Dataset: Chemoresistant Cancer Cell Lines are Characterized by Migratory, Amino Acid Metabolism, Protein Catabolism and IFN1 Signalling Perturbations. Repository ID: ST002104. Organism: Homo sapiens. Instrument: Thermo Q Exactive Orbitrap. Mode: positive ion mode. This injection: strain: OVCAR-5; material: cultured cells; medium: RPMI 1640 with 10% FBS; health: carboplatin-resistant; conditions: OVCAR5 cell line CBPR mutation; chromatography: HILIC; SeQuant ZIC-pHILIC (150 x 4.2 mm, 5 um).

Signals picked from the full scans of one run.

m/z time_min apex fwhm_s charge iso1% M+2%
504.322 3.15 6.4e5 11 - - -
1000.789 3.16 3.3e6 8 1 68 -
587.543 3.16 3.2e6 9 - - -
709.489 3.16 2.8e6 13 - - -
418.353 3.16 2.1e6 19 1 41 -
463.343 3.16 1.9e6 6 - - -
419.315 3.16 1.8e6 12 - - -
429.373 3.16 1.7e6 10 - - -
485.357 3.16 1.7e6 6 2 50 -
352.293 3.16 1.6e6 5 - - -
366.373 3.16 1.4e6 18 - - -
724.527 3.16 1.2e6 23 - - -
167.034 3.16 1.1e6 11 - - -
884.593 3.16 1.1e6 15 - - -
504.360 3.16 8.4e5 7 - - -
796.540 3.18 3.5e6 14 - - -
834.596 3.18 2.5e6 18 - - -
750.544 3.18 2.0e6 14 1 39 -
87.511 3.18 2.0e6 9 - - -
826.592 3.18 1.2e6 10 - - -
244.191 3.19 3.1e6 14 - - -
840.567 3.19 2.4e6 15 1 42 -
209.154 3.19 2.0e6 17 - - -
420.259 3.19 1.5e6 11 - - -
843.336 3.19 1.3e6 11 - - -
507.369 3.19 1.1e6 14 - - -
321.317 3.19 9.9e5 24 - - -
820.603 3.21 2.9e6 14 1 62 -
675.676 3.21 2.4e6 14 1 60 -
793.591 3.21 1.8e6 24 - - -
836.612 3.21 1.5e6 27 - - -
432.368 3.21 9.1e5 5 - - -
832.584 3.22 2.7e6 20 - - -
766.572 3.22 2.0e6 24 - - -
754.529 3.22 1.9e6 8 - - -
87.175 3.22 9.1e5 10 - - -
121.029 3.22 7.7e5 9 - - -
795.607 3.24 3.3e6 21 - - -
374.326 3.24 3.1e6 20 - - -
584.398 3.24 3.0e6 13 - - -
441.331 3.24 1.7e6 18 - - -
835.600 3.24 1.6e6 21 - - -
567.370 3.24 1.4e6 10 - - -
864.624 3.24 1.4e6 13 - - -
787.527 3.24 1.0e6 10 - - -
908.649 3.24 9.9e5 11 - - -
334.311 3.24 9.5e5 37 - - -
284.189 3.24 7.1e5 10 - - -
198.186 3.24 7.0e5 9 - - -
209.164 3.24 6.0e5 11 - - -
450.379 3.25 2.9e6 20 - - -
340.348 3.25 2.5e6 20 - - -
354.336 3.25 2.2e6 21 - - -
769.593 3.25 2.1e6 26 - - -
780.551 3.25 1.7e6 19 - - -
797.546 3.25 1.6e6 13 - - -
87.397 3.25 1.4e6 42 - - -
742.576 3.25 1.2e6 32 - - -
809.586 3.27 3.6e6 20 - - -
806.566 3.27 3.2e6 22 1 47 -
796.617 3.27 2.8e6 22 - - -
833.586 3.27 1.5e6 25 - - -
696.648 3.27 1.4e6 16 1 56 -
301.216 3.27 1.1e6 14 - - -
750.336 3.27 1.0e6 10 - - -
708.545 3.27 9.5e5 15 - - -
208.170 3.27 7.6e5 9 - - -
132.102 3.27 7.2e5 8 - - -
92.058 3.27 6.5e5 26 - - -
746.559 3.28 2.2e6 10 - - -
763.592 3.28 2.2e6 9 - - -
811.602 3.28 2.1e6 24 - - -
316.285 3.28 1.8e6 16 - - -
585.401 3.28 1.2e6 6 - - -
352.321 3.28 1.0e6 14 - - -
337.330 3.28 1.0e6 14 - - -
87.623 3.28 8.1e5 14 - - -
332.288 3.30 3.3e6 39 - - -
783.570 3.30 3.2e6 14 - - -
87.511 3.30 2.9e6 8 - - -
812.613 3.30 2.8e6 24 1 47 -
310.310 3.30 2.7e6 20 - - -
757.555 3.30 2.6e6 24 - - -
690.542 3.30 2.6e6 28 - - -
451.382 3.30 1.2e6 14 - - -
345.185 3.30 1.1e6 15 - - -
451.314 3.30 1.1e6 11 - - -
267.269 3.30 1.0e6 7 - - -
436.400 3.30 1.0e6 7 - - -
289.273 3.30 9.3e5 23 - - -
404.374 3.30 9.2e5 15 - - -
408.368 3.31 3.6e6 25 - - -
814.629 3.31 3.5e6 51 - - -
299.258 3.31 2.4e6 14 - - -
720.583 3.31 2.3e6 34 - - -
797.622 3.31 1.3e6 25 - - -
85.843 3.31 6.0e5 5 - - -
356.279 3.33 2.7e6 29 - - -
678.503 3.33 2.5e6 15 - - -
303.290 3.33 2.3e6 22 - - -
